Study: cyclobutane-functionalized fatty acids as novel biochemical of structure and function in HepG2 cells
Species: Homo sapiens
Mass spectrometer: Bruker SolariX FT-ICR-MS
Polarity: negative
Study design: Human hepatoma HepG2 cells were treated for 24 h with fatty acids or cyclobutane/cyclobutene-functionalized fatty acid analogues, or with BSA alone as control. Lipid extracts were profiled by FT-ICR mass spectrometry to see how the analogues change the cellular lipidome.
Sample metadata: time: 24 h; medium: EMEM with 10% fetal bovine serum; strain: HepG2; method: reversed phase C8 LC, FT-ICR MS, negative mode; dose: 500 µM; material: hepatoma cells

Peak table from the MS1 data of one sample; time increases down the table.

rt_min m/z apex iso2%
24.02 734.536 1.0e5 -
24.08 851.540 1.5e5 -
24.10 805.539 1.1e5 -
24.13 746.488 1.4e5 -
24.13 830.590 9.8e4 -
24.13 802.541 8.4e4 -
24.14 911.528 1.2e5 -
24.14 852.542 9.3e4 -
24.19 985.563 9.2e4 -
24.20 276.875 7.4e4 -
24.22 981.096 1.1e5 -
24.23 847.511 1.3e5 -
24.25 808.578 1.1e5 -
24.29 297.278 1.1e5 -
24.29 805.539 1.0e5 -
24.31 783.482 1.3e5 -
24.31 554.470 1.0e5 -
24.34 286.523 1.2e5 -
24.34 833.590 1.0e5 -
24.40 660.448 1.4e5 -
24.40 981.098 1.2e5 -
24.40 245.506 9.4e4 -
24.41 872.577 1.4e5 -
24.41 876.550 1.3e5 -
24.41 809.496 1.2e5 -
24.43 850.586 1.3e5 -
24.49 1722.995 1.3e5 -
24.49 177.120 8.4e4 -
24.52 442.768 8.3e4 -
24.53 885.587 1.4e5 -
24.55 278.523 1.1e5 -
24.55 734.537 8.3e4 -
24.59 805.539 1.0e5 -
24.62 430.785 7.8e4 -
24.65 864.535 1.5e5 -
24.65 804.575 1.3e5 -
24.65 762.538 1.3e5 -
24.65 724.476 7.7e4 -
24.66 832.589 1.3e5 -
24.71 775.514 1.1e5 -
